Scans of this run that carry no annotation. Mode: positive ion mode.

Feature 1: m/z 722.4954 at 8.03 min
- high: 685.437
- mid: 686.441 551.325 495.265
- low: 664.463 663.456 608.396 607.392 552.331 496.271

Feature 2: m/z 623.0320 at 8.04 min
- high: 623.032 540.004 477.986
- mid: 558.013 541.003 475.991 455.981 415.968 413.970 393.965 351.952 331.945
- low: 590.415 559.020 478.976 457.978 395.960 353.945 349.954 333.940 329.947 313.201 299.185 290.912 289.931 287.934 125.965

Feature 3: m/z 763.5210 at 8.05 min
- high: 101.042
- mid: 761.699 760.699 102.047
- low: 763.528 761.633 761.584 759.621 625.482 404.309 102.098

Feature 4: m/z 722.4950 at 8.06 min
- high: 685.438
- mid: 686.440 607.390 551.326 495.263
- low: 687.445 664.455 663.455 608.395 552.334 496.266

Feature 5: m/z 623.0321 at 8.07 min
- high: 623.032 540.004
- mid: 558.014 541.007 477.985 475.991 455.982 415.966 413.971 393.964 351.950 331.944
- low: 590.417 559.021 478.986 457.979 373.955 353.946 333.942 313.201 311.938 299.183 291.926 290.913 289.929 287.936 125.967

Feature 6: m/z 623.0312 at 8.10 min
- high: 623.032 540.004
- mid: 558.015 541.007 477.986 475.988 455.983 415.969 413.972 393.962 331.942
- low: 590.417 457.978 395.960 371.960 353.944 351.950 289.934 269.925

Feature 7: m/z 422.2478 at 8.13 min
- high: 114.101
- mid: 422.245
- low: 378.293 367.206 365.187 184.115 123.016

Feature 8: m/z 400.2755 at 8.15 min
- high: 400.276
- mid: 399.300

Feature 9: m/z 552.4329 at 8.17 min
- high: 550.626
- mid: 472.372 460.348 459.359 209.115 205.140 171.098 147.093 145.076 133.075 119.058 95.056
- low: 552.436 355.062 349.241 303.205 267.197 249.146 211.132 199.130 197.112 177.143 175.129 175.089 173.110 144.068 121.074 107.057

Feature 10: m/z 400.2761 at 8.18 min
- high: 400.276
- mid: 399.303
- low: 399.270 399.227

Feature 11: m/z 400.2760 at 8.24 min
- high: 400.274
- low: 398.267

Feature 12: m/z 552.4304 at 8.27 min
- high: 550.629 205.140
- mid: 472.363 460.356 459.361 366.286 337.236 336.237 239.163 197.113 191.124 187.124 177.143 173.112 171.094 165.105 161.111 159.094 157.079 147.091 145.078 143.062 133.076 123.090 121.074 119.059 105.041 95.056

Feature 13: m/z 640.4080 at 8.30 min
- high: 640.409 606.429 605.436 604.430
- mid: 607.431
- low: 638.526 608.449 608.420 562.416 283.250 212.113 193.064

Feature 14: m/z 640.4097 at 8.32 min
- high: 640.411 606.429 605.434 604.431
- mid: 607.432
- low: 638.571 638.518 637.530 637.456 608.437 568.456 562.427 380.206 283.249 121.078

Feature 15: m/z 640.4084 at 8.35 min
- high: 640.406 604.433
- mid: 607.435 606.431 605.437
- low: 638.550 637.555 637.523 608.434 568.458 562.414 283.250

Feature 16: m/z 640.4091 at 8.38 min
- high: 640.410 606.428 605.435 604.433
- mid: 607.435 283.250
- low: 638.559 638.505 638.469 637.525 637.416 608.434 568.451 562.431 311.288 147.092

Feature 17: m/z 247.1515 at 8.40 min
- high: 124.061
- mid: 165.090 148.063 107.032
- low: 189.095 149.066 125.064 83.030

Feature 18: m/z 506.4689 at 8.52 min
- high: 506.469
- mid: 504.488 503.502
- low: 437.186 263.111

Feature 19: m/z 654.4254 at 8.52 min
- high: 654.420 620.445 619.447 618.449
- mid: 651.539 621.444 616.431
- low: 652.563 622.456 583.472 550.492 380.174

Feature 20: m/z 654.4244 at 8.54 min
- high: 654.424 620.445 619.452 618.447
- mid: 621.449
- low: 652.562 652.419 651.540 582.475 578.427 576.445 311.166

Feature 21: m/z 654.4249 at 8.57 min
- high: 654.424 620.444 619.452 618.447
- mid: 621.440
- low: 652.590 652.505 652.421 651.549 651.498 582.468 338.161 327.222

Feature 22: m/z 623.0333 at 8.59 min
- high: 623.032 540.004
- mid: 558.015 541.008 477.985 475.989 455.982 415.965 393.964 331.947
- low: 457.981 413.972 371.961 352.937 351.951 290.916 289.933

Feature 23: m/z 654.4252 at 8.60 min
- high: 654.423 619.450 618.447
- mid: 621.455 620.450
- low: 652.566 652.493 652.406 651.595 651.536 583.476 582.459 311.289 293.159 267.113 207.119 158.941 88.082

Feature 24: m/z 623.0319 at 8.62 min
- high: 623.032 558.015 540.003 477.985
- mid: 541.007 475.992 455.982 415.966 413.969 393.964 331.944
- low: 620.552 559.020 457.978 353.947 352.935 351.952 333.943 329.954 289.930 125.966

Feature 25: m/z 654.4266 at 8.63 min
- high: 654.422 620.448 619.449 618.449
- mid: 621.451
- low: 652.560 652.508 651.553 651.491 582.471 237.094 197.060

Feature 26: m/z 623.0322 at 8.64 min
- high: 623.032 558.016 540.005 477.985
- mid: 541.006 475.988 455.983 415.968 413.970 393.963 351.949 289.932
- low: 620.539 559.018 457.977 373.957 353.949 331.943 329.949 291.927 269.924

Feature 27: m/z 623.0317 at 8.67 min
- high: 623.031 540.004 477.987
- mid: 558.016 475.989 457.980 455.985 415.967 413.967 393.965 373.959 351.946 331.944 289.932
- low: 559.023 541.015 411.974 353.942 329.947 309.941 290.922 287.939 269.922 267.930 248.965

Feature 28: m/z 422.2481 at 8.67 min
- high: 114.100
- mid: 422.254 237.092
- low: 295.136 160.109 90.945

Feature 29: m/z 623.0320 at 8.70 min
- high: 623.032 540.005
- mid: 558.013 541.010 477.984 475.991 455.982 415.968 413.970 393.964 351.949 331.945 289.931
- low: 620.529 457.979 395.960 353.948 333.942 311.935 291.930 287.937 267.930

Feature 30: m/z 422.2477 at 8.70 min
- high: 114.100
- mid: 422.243 365.189 237.091
- low: 420.225 193.070 163.051 160.111 100.083

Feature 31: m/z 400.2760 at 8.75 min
- high: 400.277
- low: 398.262 184.871

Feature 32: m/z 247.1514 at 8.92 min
- high: 124.061
- mid: 165.091 148.064
- low: 189.094 149.069 125.063 107.032 83.028

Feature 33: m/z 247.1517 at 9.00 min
- high: 124.061
- mid: 165.091 148.063 107.032
- low: 189.092 177.143 125.060 83.027

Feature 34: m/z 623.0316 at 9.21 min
- high: 623.032 540.003
- mid: 558.013 541.008 477.985 475.989 455.981 415.966 413.970 393.962 351.948 331.944
- low: 478.980 457.978 395.959 391.969 373.956 353.945 349.954 333.942 329.946 309.940 291.928 290.913 289.931 274.919

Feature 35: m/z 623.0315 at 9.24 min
- high: 623.031 540.004 477.985
- mid: 558.014 541.008 475.989 455.982 415.966 413.970 393.963 351.951 331.944
- low: 559.019 478.988 457.977 411.975 395.959 391.968 373.961 353.947 333.937 329.949 290.915 289.931 287.935 245.921

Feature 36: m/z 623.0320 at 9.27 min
- high: 623.032 540.004 477.985
- mid: 558.015 541.009 475.990 455.984 415.967 413.970 393.965 351.952 331.944
- low: 478.984 457.979 395.962 373.957 353.946 333.938 329.947 290.914 289.931 287.937 269.924

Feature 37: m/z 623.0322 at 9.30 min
- high: 623.031 540.004 477.985
- mid: 558.015 541.005 475.989 455.982 415.966 413.970 393.962 331.943
- low: 478.986 457.978 353.947 351.951 329.946 291.925 289.930 287.934 269.924 125.966

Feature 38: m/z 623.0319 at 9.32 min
- high: 623.031 540.004 477.985
- mid: 558.015 541.006 475.989 455.983 415.967 413.971 393.963 351.951 331.943
- low: 457.978 395.960 353.948 333.940 329.948 291.926 289.932 287.934 269.924

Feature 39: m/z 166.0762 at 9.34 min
- high: 124.061
- mid: 125.060 123.065 107.032 83.029
- low: 108.035 84.012 80.017

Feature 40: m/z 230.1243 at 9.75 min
- high: 230.124 124.061
- mid: 149.058 148.064 118.940 107.032
- low: 134.938 128.938 120.937 118.919

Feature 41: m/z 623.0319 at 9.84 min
- high: 623.031 540.004 477.985
- mid: 558.015 541.005 475.990 455.983 415.966 413.971 393.963 351.951 331.944
- low: 457.978 395.960 353.948 333.941 329.949 291.927 290.915 289.931 287.935 269.923

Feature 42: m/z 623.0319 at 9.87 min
- high: 623.032 540.004 477.986
- mid: 558.016 541.008 475.989 455.983 415.967 413.971 393.964 351.951 331.944
- low: 478.983 457.978 395.960 373.956 353.947 333.940 329.949 311.937 291.926 290.916 289.931 287.935 269.924

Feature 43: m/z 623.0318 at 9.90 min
- high: 623.032 540.004 477.985
- mid: 558.016 541.007 475.990 455.984 415.967 413.971 393.964 351.950 331.944
- low: 478.985 457.978 395.959 373.957 353.947 333.939 291.925 290.916 289.931 287.936 125.966

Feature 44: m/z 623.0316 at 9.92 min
- high: 623.031 540.004 477.985
- mid: 558.015 541.007 475.989 455.983 415.966 413.970 393.964 351.951 331.944
- low: 559.016 478.983 457.979 395.958 373.957 353.947 333.940 329.948 290.916 289.931 287.936 269.923

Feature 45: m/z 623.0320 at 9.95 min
- high: 623.032 540.004 477.985
- mid: 558.016 541.007 475.990 455.983 415.967 413.971 393.964 351.952 331.944
- low: 478.983 457.978 395.961 373.957 353.947 333.940 329.949 291.928 290.916 289.931 287.935 269.924

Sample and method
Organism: Moorena bouillonii
Acquired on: impact HD
Run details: shrimp association: shrimp; latitude and longitude as deposited: 13.44 N, 144.64 E; setting: Guam; material: cyanobacterial biomass; extract: dichloromethane-methanol (2:1)
Study: Moorena bouillonii extracts
Keywords: Cyanobacterium, Moorena bouillonii
